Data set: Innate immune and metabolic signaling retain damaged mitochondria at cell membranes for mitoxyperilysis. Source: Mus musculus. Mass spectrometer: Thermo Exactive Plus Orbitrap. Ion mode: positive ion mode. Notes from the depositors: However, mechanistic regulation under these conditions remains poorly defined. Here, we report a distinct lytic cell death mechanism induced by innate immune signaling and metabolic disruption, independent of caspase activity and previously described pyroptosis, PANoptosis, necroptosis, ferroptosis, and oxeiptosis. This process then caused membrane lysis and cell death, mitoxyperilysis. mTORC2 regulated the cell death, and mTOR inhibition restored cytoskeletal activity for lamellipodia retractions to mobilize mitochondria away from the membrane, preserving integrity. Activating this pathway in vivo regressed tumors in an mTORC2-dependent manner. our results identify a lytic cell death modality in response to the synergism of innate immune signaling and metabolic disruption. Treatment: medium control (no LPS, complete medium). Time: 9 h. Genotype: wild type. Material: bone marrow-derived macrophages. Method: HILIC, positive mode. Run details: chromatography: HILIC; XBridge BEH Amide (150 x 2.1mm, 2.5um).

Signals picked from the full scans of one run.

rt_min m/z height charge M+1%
17.65 816.0225 1.2e6 - -
17.65 888.0338 1.1e6 - -
17.65 619.5174 1.1e6 - -
17.65 824.5243 1.1e6 2 76
17.65 308.0901 9.7e5 - -
17.65 866.0515 9.5e5 - -
17.65 494.9734 6.5e5 - -
17.65 734.0203 6.2e5 - -
17.65 627.9933 5.4e5 - -
17.65 876.5161 5.4e5 2 74
17.65 576.9759 5.1e5 - -
17.65 702.0223 5.0e5 - -
17.65 740.9807 4.6e5 - -
17.65 668.9956 4.3e5 2 58
17.65 791.9977 3.8e5 - -
17.65 554.9941 3.7e5 - -
17.65 636.9962 3.6e5 - -
17.65 750.9965 3.5e5 - -
17.65 586.9926 3.2e5 - -
17.69 815.5210 2.6e6 1 21
17.69 733.5184 2.6e6 - -
17.69 692.5164 2.1e6 - -
17.69 856.5210 1.8e6 - -
17.69 897.5234 1.5e6 2 56
17.69 369.0059 1.4e6 - -
17.69 390.9880 1.4e6 - -
17.69 651.5159 1.2e6 2 56
17.69 472.9912 1.0e6 - -
17.69 857.0228 9.1e5 - -
17.69 775.0208 8.2e5 - -
17.69 148.0603 7.2e5 - -
17.69 658.9785 6.9e5 - -
17.69 174.9976 6.2e5 - -
17.69 709.9959 4.7e5 - -
17.69 210.0168 4.4e5 - -
17.69 822.9839 4.3e5 - -
17.69 347.0241 3.5e5 - -
17.69 110.0199 2.9e5 - -
17.73 366.9744 1.9e5 - -
17.77 221.0182 2.2e6 - -
17.77 690.1047 2.1e6 1 28
17.77 384.0761 1.7e6 - -
17.77 763.0361 1.3e6 - -
17.77 772.1071 1.0e6 - -
17.77 804.5397 7.7e5 - -
17.77 548.0829 7.6e5 - -
17.77 466.0795 7.5e5 - -
17.77 681.0332 7.5e5 2 50
17.77 281.0884 6.4e5 - -
17.77 280.9767 4.1e5 - -
17.77 185.0487 3.6e5 - -
17.80 130.0498 2.2e6 - -
17.80 804.0376 1.8e6 - -
17.80 423.1399 1.4e6 - -
17.80 445.1218 1.4e6 - -
17.80 152.0317 1.4e6 - -
17.80 845.0388 1.2e6 2 86
17.80 722.0356 1.1e6 - -
17.80 886.0407 1.0e6 - -
17.80 195.9956 8.1e5 - -
17.80 459.0304 7.2e5 - -
17.80 284.9714 6.2e5 - -
17.80 713.1113 5.8e5 - -
17.80 541.0338 5.7e5 - -
17.80 640.0327 5.7e5 - -
17.80 623.0356 4.8e5 - -
17.80 763.5378 4.8e5 - -
17.80 886.5417 3.9e5 - -
17.80 795.1142 3.7e5 - -
17.80 414.9995 3.6e5 - -
17.80 186.9279 2.7e5 - -
17.80 301.1401 2.3e5 - -
17.84 151.0477 2.4e6 - -
17.84 147.0763 2.2e6 - -
17.84 441.0935 2.1e6 - -
17.84 295.0245 2.0e6 - -
17.84 605.0995 9.9e5 - -
17.84 687.1011 9.8e5 - -
17.84 359.0903 7.5e5 - -
17.84 549.1073 7.2e5 - -
17.84 527.1253 5.7e5 - -
17.84 768.0128 4.8e5 - -
17.84 332.9800 4.6e5 - -
17.84 192.0371 4.2e5 - -
17.84 393.0171 4.2e5 - -
17.84 803.9961 4.1e5 - -
17.84 722.5366 3.8e5 - -
17.84 178.9925 3.1e5 - -
17.84 371.0353 2.8e5 - -
17.84 528.9865 2.5e5 - -
17.84 364.9799 2.1e5 - -
17.88 856.0113 2.2e6 - -
17.88 808.5130 1.4e6 - -
17.88 767.5109 1.3e6 - -
17.88 523.0970 1.3e6 - -
17.88 726.5104 1.1e6 - -
17.88 644.4664 1.1e6 - -
17.88 685.5087 1.1e6 - -
17.88 849.5131 9.2e5 - -
17.88 890.5156 8.2e5 - -
